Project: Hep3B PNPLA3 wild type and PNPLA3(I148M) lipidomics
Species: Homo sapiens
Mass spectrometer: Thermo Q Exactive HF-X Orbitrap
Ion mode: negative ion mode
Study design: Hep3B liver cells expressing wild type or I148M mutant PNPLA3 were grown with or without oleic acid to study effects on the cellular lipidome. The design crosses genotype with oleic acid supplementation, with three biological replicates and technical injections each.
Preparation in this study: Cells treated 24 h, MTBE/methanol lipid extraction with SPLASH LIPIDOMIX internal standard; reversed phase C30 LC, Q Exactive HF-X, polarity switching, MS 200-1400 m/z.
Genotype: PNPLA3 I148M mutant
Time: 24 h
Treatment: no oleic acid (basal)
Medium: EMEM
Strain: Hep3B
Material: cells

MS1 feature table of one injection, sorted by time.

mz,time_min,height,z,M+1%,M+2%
950.6093,13.78,8.8e4,1,61,-
778.6362,13.78,8.7e4,1,29,-
1133.7040,13.78,4.5e4,1,67,-
886.5201,13.80,9.2e4,1,67,-
880.5025,13.80,6.7e4,1,58,-
1075.8850,13.80,5.6e4,1,66,-
744.5958,13.80,4.2e4,-,-,-
818.5345,13.81,2.6e5,1,50,-
888.5823,13.81,8.2e4,1,56,-
1180.7574,13.81,7.9e4,1,80,40
954.5077,13.81,5.4e4,1,47,-
1247.3084,13.81,4.1e4,-,-,-
748.5701,13.83,4.2e4,-,-,-
1399.8673,13.83,4.2e4,1,95,-
891.6809,13.83,3.9e4,-,-,-
803.5646,13.84,2.4e5,-,-,-
838.5975,13.84,2.0e5,1,52,-
888.6254,13.84,7.1e4,1,66,46
1480.8878,13.84,3.9e4,1,81,-
848.5424,13.86,1.7e5,1,57,-
594.5472,13.86,1.4e5,1,48,-
662.5344,13.86,8.5e4,-,-,-
1014.7107,13.86,8.1e4,1,69,-
916.5301,13.86,5.7e4,1,43,-
1104.7427,13.86,3.8e4,-,-,-
1438.8781,13.87,1.6e5,1,77,36
242.9945,13.87,3.4e4,-,-,-
868.6067,13.89,2.3e5,1,56,-
600.5130,13.90,2.2e5,1,42,30
564.5358,13.90,2.1e5,1,37,-
627.5319,13.90,1.5e5,1,49,-
1218.7335,13.90,7.1e4,1,74,-
1248.3101,13.90,5.6e4,1,79,49
724.5200,13.90,4.3e4,-,-,-
864.6138,13.92,8.0e4,-,-,-
212.9645,13.95,3.7e4,-,-,-
329.0326,13.96,1.8e5,-,-,-
446.9056,13.96,4.4e4,-,-,-
1212.7837,13.96,3.6e4,-,-,-
764.5811,13.98,1.9e5,1,53,17
228.9054,13.98,1.2e5,-,-,-
1341.8250,13.98,7.2e4,1,78,24
865.6181,13.98,4.8e4,-,-,-
514.8930,13.98,3.9e4,-,-,-
1235.7995,13.99,1.5e5,1,63,30
271.0160,14.01,1.8e5,-,-,-
384.9352,14.01,1.7e5,-,-,-
232.9863,14.01,9.3e4,-,-,-
216.8792,14.01,5.5e4,-,-,-
234.9292,14.01,3.9e4,-,-,-
222.8778,14.03,9.5e4,-,-,-
692.5452,14.03,5.5e4,-,-,-
250.9645,14.03,4.7e4,-,-,-
204.9399,14.03,4.5e4,-,-,-
452.9226,14.03,4.0e4,-,-,-
624.5575,14.03,3.8e4,1,41,-
1373.8536,14.03,3.7e4,-,-,-
224.8799,14.04,5.5e4,-,-,-
275.0764,14.04,4.7e4,-,-,-
693.5485,14.04,4.3e4,-,-,-
221.8785,14.04,4.2e4,-,-,-
868.6532,14.04,3.9e4,1,56,-
348.9541,14.04,3.6e4,-,-,-
721.5858,14.04,3.4e4,-,-,-
212.9104,14.06,8.8e4,-,-,-
929.6145,14.06,5.6e4,1,53,-
816.6124,14.07,9.9e4,-,-,-
316.9478,14.07,9.0e4,-,-,-
1159.7194,14.07,8.8e4,1,76,-
988.6943,14.07,7.3e4,1,59,-
862.6070,14.07,7.2e4,1,53,-
792.6083,14.07,4.0e4,-,-,-
904.6191,14.07,3.4e4,-,-,-
753.5771,14.09,1.6e5,1,48,11
685.5894,14.09,1.4e5,1,56,-
726.5453,14.09,1.1e5,1,54,-
924.5296,14.09,9.1e4,1,52,-
1128.4902,14.09,3.5e4,-,-,-
918.6161,14.09,3.4e4,-,-,-
930.5462,14.10,1.5e5,1,61,19
859.5826,14.10,1.2e5,-,-,-
998.5338,14.10,7.5e4,1,52,-
1126.7477,14.10,7.4e4,1,61,-
219.8783,14.10,5.8e4,-,-,-
1066.5207,14.10,5.3e4,1,45,-
1060.5029,14.10,4.5e4,-,-,-
878.5305,14.10,3.6e4,1,66,-
730.5651,14.12,1.1e5,1,49,-
992.5166,14.12,5.5e4,-,-,-
430.0689,14.12,4.5e4,-,-,-
294.9523,14.12,4.2e4,-,-,-
908.5569,14.12,4.2e4,1,79,-
202.9284,14.12,3.7e4,-,-,-
662.5733,14.13,9.6e4,1,52,-
264.9343,14.13,7.2e4,-,-,-
714.5440,14.13,4.8e4,-,-,-
665.6199,14.13,4.1e4,-,-,-
915.5971,14.13,3.8e4,-,-,-
286.0269,14.13,3.4e4,-,-,-
891.5968,14.15,3.2e5,1,48,17
236.9298,14.15,6.8e4,-,-,-
407.1687,14.15,6.5e4,-,-,-
657.4747,14.15,6.3e4,1,37,-
629.4435,14.15,4.9e4,1,45,-
1044.8563,14.15,4.6e4,-,-,-
817.6166,14.15,3.9e4,-,-,-
547.2971,14.15,3.8e4,-,-,-
595.3255,14.15,3.7e4,-,-,-
230.9313,14.15,3.5e4,-,-,-
898.5138,14.16,1.2e5,1,43,-
1465.8329,14.16,7.8e4,1,132,-
719.5861,14.16,7.3e4,1,57,-
314.1123,14.16,4.4e4,-,-,-
1108.4924,14.16,3.9e4,-,-,-
768.1755,14.16,3.5e4,-,-,-
484.4455,14.16,3.5e4,-,-,-
904.5301,14.18,2.2e5,1,61,-
865.5803,14.18,2.1e5,-,-,-
972.5180,14.18,1.1e5,1,59,-
966.5000,14.18,8.1e4,1,38,-
378.9184,14.18,7.7e4,-,-,-
220.8771,14.18,6.9e4,-,-,-
882.5424,14.18,5.9e4,1,67,-
1034.4877,14.18,5.8e4,-,-,-
1040.5049,14.18,5.3e4,1,74,-
1232.7493,14.18,4.4e4,-,-,-
699.4964,14.18,4.3e4,-,-,-
853.5288,14.18,3.9e4,-,-,-
748.6170,14.18,3.7e4,-,-,-
852.5170,14.18,3.6e4,-,-,-
1102.4728,14.18,3.5e4,-,-,-
1024.6605,14.19,8.7e4,1,47,-
288.9364,14.19,6.6e4,-,-,-
1351.8447,14.19,6.5e4,1,105,-
742.6320,14.19,6.4e4,1,65,-
870.6225,14.21,1.4e5,-,-,-
653.5481,14.21,6.2e4,-,-,-
1464.8954,14.21,4.0e4,-,-,-
590.5520,14.23,4.9e4,-,-,-
932.6392,14.23,4.8e4,-,-,-
267.0098,14.23,3.4e4,-,-,-
1196.7885,14.24,1.3e5,1,73,35
826.6399,14.24,8.9e4,1,66,-
626.5282,14.24,6.7e4,1,56,-
757.5588,14.25,2.1e5,-,-,-
847.6071,14.25,8.4e4,1,29,-
935.6571,14.25,5.1e4,-,-,-
897.6322,14.27,1.2e5,1,50,-
1367.8413,14.27,7.6e4,1,75,57
549.2977,14.27,4.5e4,-,-,-
840.6135,14.29,1.6e5,-,-,-
939.6044,14.29,7.8e4,1,62,-
886.5594,14.29,5.4e4,-,-,-
676.5570,14.29,4.7e4,-,-,-
906.6231,14.30,1.2e5,1,69,-
210.8836,14.30,3.7e4,-,-,-
510.4973,14.30,3.6e4,-,-,-
239.1286,14.30,3.5e4,-,-,-
965.6430,14.32,2.6e5,1,60,-
743.6053,14.32,2.0e5,1,40,-
934.6545,14.32,1.1e5,-,-,-
956.5618,14.32,7.9e4,1,90,-
221.1543,14.32,5.8e4,-,-,-
674.4849,14.32,4.6e4,-,-,-
933.5864,14.32,4.4e4,-,-,-
841.6163,14.33,8.7e4,-,-,-
950.5434,14.33,7.3e4,-,-,-
786.5275,14.36,1.0e5,1,55,-
688.5890,14.36,5.5e4,-,-,-
269.2122,14.36,4.3e4,-,-,-
906.5469,14.37,1.3e5,-,-,-
942.5663,14.37,1.2e5,1,69,-
1010.5548,14.37,5.2e4,-,-,-
862.6362,14.37,5.1e4,-,-,-
294.1792,14.37,4.5e4,-,-,-
888.6237,14.39,1.3e5,1,61,-
994.5981,14.39,1.3e5,1,48,-
313.2384,14.39,5.3e4,-,-,-
1138.7461,14.40,1.6e5,1,67,-
890.5586,14.40,6.5e4,-,-,-
900.5258,14.40,5.9e4,-,-,-
1186.7378,14.40,5.6e4,-,-,-
947.5905,14.40,5.3e4,-,-,-
242.1759,14.40,4.2e4,-,-,-
923.6467,14.42,2.7e5,1,56,-
795.6360,14.42,1.8e5,-,-,-
1594.1978,14.42,1.0e5,-,-,-
860.5837,14.42,6.8e4,-,-,-
302.8319,14.42,6.4e4,-,-,-
1596.2044,14.42,5.2e4,-,-,-
474.2857,14.42,4.5e4,-,-,-
1620.2149,14.43,1.6e5,-,-,-
799.6097,14.43,1.4e5,-,-,-
481.3322,14.43,1.3e5,-,-,-
1170.7729,14.43,1.2e5,-,-,-
876.5854,14.43,1.0e5,-,-,-
1010.4881,14.43,9.8e4,-,-,-
1555.2130,14.43,7.6e4,-,-,-
1517.1370,14.43,6.8e4,-,-,-
699.4968,14.43,6.6e4,-,-,-
828.5162,14.45,1.9e5,1,39,-
948.5169,14.45,1.3e5,1,72,-
833.0618,14.45,9.4e4,-,-,-
1622.2211,14.45,8.8e4,-,-,-
1016.5037,14.45,8.4e4,-,-,-
936.5505,14.45,8.0e4,-,-,-
926.5246,14.45,7.3e4,-,-,-
208.1519,14.45,7.2e4,-,-,-
1647.2368,14.45,6.8e4,-,-,-
297.2434,14.45,4.4e4,-,-,-
858.5442,14.46,2.3e5,1,53,23
214.3852,14.46,2.1e5,-,-,-
738.6732,14.46,1.9e5,-,-,-
1506.1461,14.46,1.8e5,1,88,-
852.6578,14.46,1.7e5,1,71,-
942.4999,14.46,1.7e5,1,60,-
750.5089,14.46,1.6e5,-,-,-
963.5682,14.46,1.6e5,-,-,-
1558.1787,14.46,1.4e5,1,97,67
819.5938,14.46,1.3e5,-,-,-
796.5671,14.46,1.3e5,1,44,-
1595.2021,14.46,1.2e5,-,-,-
715.6118,14.46,9.5e4,-,-,-
739.6626,14.46,8.9e4,-,-,-
825.6490,14.46,8.2e4,-,-,-
839.6543,14.46,7.8e4,-,-,-
208.1571,14.46,7.2e4,-,-,-
824.5829,14.46,6.2e4,-,-,-
1512.0974,14.48,1.6e5,1,83,-
294.1794,14.48,9.7e4,-,-,-
774.5918,14.48,9.5e4,-,-,-
746.5211,14.48,7.2e4,-,-,-
802.5154,14.48,6.7e4,-,-,-
208.4028,14.48,4.5e4,-,-,-
1621.2172,14.49,1.8e5,-,-,-
1096.8561,14.49,1.6e5,-,-,-
917.6137,14.49,1.4e5,-,-,-
849.5975,14.49,1.4e5,-,-,-
1600.1490,14.49,1.2e5,1,99,-
612.5588,14.49,1.0e5,-,-,-
903.6043,14.49,7.5e4,-,-,-
803.5641,14.49,6.9e4,-,-,-
962.5655,14.51,2.1e5,-,-,-
1449.8440,14.51,1.5e5,1,80,40
583.5300,14.51,8.2e4,-,-,-
1335.8521,14.52,1.1e5,1,66,-
796.6416,14.52,8.3e4,-,-,-
841.6227,14.52,5.4e4,-,-,-
482.3355,14.52,5.1e4,-,-,-
757.6462,14.52,5.0e4,-,-,-
832.5332,14.54,1.4e5,-,-,-
694.5994,14.54,9.8e4,1,66,-
947.5896,14.54,5.8e4,-,-,-
645.1500,14.54,4.7e4,-,-,-
890.5945,14.55,2.5e5,-,-,-
832.5152,14.55,2.0e5,-,-,-
1262.7592,14.55,1.3e5,1,76,-
824.5814,14.55,6.3e4,-,-,-
964.5716,14.55,5.3e4,-,-,-
440.4189,14.55,5.2e4,-,-,-
1688.2016,14.55,5.2e4,-,-,-
1014.5756,14.55,5.2e4,-,-,-
791.5648,14.55,4.5e4,-,-,-
599.5290,14.55,4.5e4,-,-,-
611.5635,14.57,1.1e5,-,-,-
1148.7680,14.57,1.0e5,1,93,-
916.5697,14.57,9.8e4,-,-,-
850.6010,14.57,4.6e4,-,-,-
829.5964,14.57,4.1e4,-,-,-
1030.5528,14.58,1.0e5,1,69,-
454.4348,14.58,8.2e4,-,-,-
1104.5566,14.58,7.2e4,1,76,-
792.5759,14.58,4.5e4,-,-,-
757.5802,14.58,3.9e4,-,-,-
302.8290,14.58,3.6e4,-,-,-
1036.5693,14.60,1.5e5,1,57,23
688.5891,14.60,1.4e5,1,32,-
891.5971,14.60,1.2e5,-,-,-
511.4730,14.60,7.9e4,-,-,-
742.5397,14.60,5.7e4,-,-,-
674.4846,14.60,4.9e4,-,-,-
846.6009,14.61,1.6e5,1,52,-
582.5298,14.61,5.5e4,-,-,-
1166.5263,14.61,4.6e4,-,-,-
952.6115,14.61,4.0e4,-,-,-
1098.5393,14.63,6.9e4,-,-,-
207.0882,14.63,6.5e4,-,-,-
732.5554,14.64,1.1e5,-,-,-
946.5864,14.64,8.7e4,-,-,-
756.5771,14.64,8.5e4,-,-,-
626.5479,14.64,5.6e4,-,-,-
852.6567,14.64,5.0e4,-,-,-
884.5664,14.64,4.4e4,1,60,-
401.0824,14.64,3.9e4,-,-,-
988.5801,14.64,3.4e4,-,-,-
764.5595,14.66,2.1e5,1,63,-
673.4817,14.66,1.1e5,-,-,-
1452.8900,14.66,4.5e4,1,138,-
326.1874,14.66,4.4e4,-,-,-
928.6167,14.66,4.3e4,-,-,-
865.5745,14.66,4.3e4,-,-,-
880.6066,14.66,4.0e4,-,-,-
497.4578,14.66,3.4e4,-,-,-
826.6408,14.67,2.4e5,1,56,22
770.6287,14.67,6.6e4,-,-,-
302.8324,14.67,3.4e4,-,-,-
1164.7625,14.69,1.9e5,1,62,34
930.5461,14.69,1.0e5,1,64,32
668.5845,14.69,6.8e4,-,-,-
650.5170,14.69,5.9e4,-,-,-
998.5327,14.69,5.4e4,-,-,-
908.5566,14.69,5.3e4,-,-,-
992.5165,14.69,3.6e4,-,-,-
897.6319,14.70,2.2e5,-,-,-
924.5274,14.70,6.5e4,-,-,-
894.6270,14.70,6.4e4,-,-,-
906.5459,14.70,5.6e4,-,-,-
965.6201,14.70,5.0e4,1,78,-
1509.9224,14.70,4.9e4,-,-,-
295.2278,14.70,4.3e4,-,-,-
900.6459,14.70,3.6e4,-,-,-
409.3113,14.70,3.4e4,-,-,-
777.6341,14.71,2.0e5,-,-,-
736.5742,14.71,9.5e4,-,-,-
1322.3272,14.71,4.0e4,1,130,-
1075.8845,14.71,3.9e4,-,-,-
650.5719,14.71,3.7e4,-,-,-
737.5781,14.73,7.8e4,-,-,-
482.3357,14.73,3.5e4,-,-,-
1423.8279,14.74,2.8e5,1,72,32
811.5818,14.74,1.2e5,-,-,-
898.6353,14.74,1.2e5,1,42,-
1309.8345,14.74,1.1e5,1,70,34
1397.8509,14.74,1.1e5,1,77,41
1508.9197,14.74,5.5e4,-,-,-
1345.8126,14.74,4.5e4,-,-,-
943.6267,14.74,4.3e4,-,-,-
1168.7567,14.76,1.6e5,1,68,-
624.5572,14.76,1.5e5,1,39,-
692.5449,14.76,1.4e5,1,56,-
1032.7207,14.76,1.3e5,1,50,21
769.6212,14.76,1.1e5,-,-,-
777.5487,14.76,7.6e4,-,-,-
810.5292,14.76,5.8e4,-,-,-
950.6103,14.76,3.6e4,1,74,106
1135.7193,14.76,3.5e4,-,-,-
959.6026,14.77,3.5e4,-,-,-
666.5098,14.79,6.3e4,-,-,-
733.5599,14.79,4.8e4,-,-,-
612.5575,14.81,9.0e4,1,43,-
680.5459,14.82,6.5e4,1,52,-
884.6371,14.83,2.2e5,1,51,-
803.5897,14.88,1.1e5,-,-,-
829.5977,14.90,7.9e4,-,-,-
1219.8039,14.90,6.2e4,1,77,-
224.8799,14.90,5.2e4,-,-,-
676.5886,14.91,1.5e5,1,40,-
222.8778,14.91,1.2e5,-,-,-
1314.7520,14.91,1.2e5,1,79,34
221.8784,14.91,5.4e4,-,-,-
1214.7993,14.91,3.9e4,1,87,-
1132.7712,14.93,2.3e5,1,64,19
220.8771,14.93,7.6e4,-,-,-
216.8792,14.93,7.4e4,-,-,-
1170.7539,14.93,6.1e4,-,-,-
1097.8596,14.93,5.1e4,-,-,-
658.4777,14.93,3.8e4,-,-,-
866.5907,14.94,2.1e5,1,57,-
314.1122,14.94,4.5e4,-,-,-
1382.7414,14.94,4.4e4,1,90,-
1262.7385,14.94,3.6e4,1,115,-
805.6433,14.96,2.2e5,1,42,-
1095.8535,14.96,1.8e5,-,-,-
820.6092,14.96,1.5e5,1,58,-
219.8782,14.96,8.4e4,-,-,-
875.6859,14.96,8.3e4,1,66,-
1308.7350,14.96,4.5e4,1,58,-
1007.7084,14.96,3.5e4,-,-,-
300.0964,14.97,1.2e5,-,-,-
782.5709,14.97,7.2e4,1,45,-
752.5608,14.97,5.3e4,-,-,-
892.6069,14.99,1.1e5,1,40,-
834.5300,14.99,4.1e4,-,-,-
212.9987,14.99,3.6e4,-,-,-
840.6576,15.00,1.3e5,1,53,-
872.6834,15.00,1.1e5,1,60,25
1006.7059,15.00,5.1e4,-,-,-
774.5879,15.00,4.5e4,-,-,-
778.5602,15.02,9.0e4,-,-,-
218.8775,15.02,4.8e4,-,-,-
1482.9045,15.03,1.9e5,1,97,41
212.9644,15.03,4.3e4,-,-,-
911.6513,15.05,1.3e5,1,50,16
1161.7355,15.06,1.2e5,1,65,27
1449.8452,15.06,9.0e4,1,81,42
870.5632,15.08,6.7e4,1,44,-
783.6375,15.08,6.2e4,1,43,-
725.5004,15.08,5.3e4,-,-,-
1335.8543,15.08,3.6e4,-,-,-
866.6306,15.09,4.5e4,-,-,-
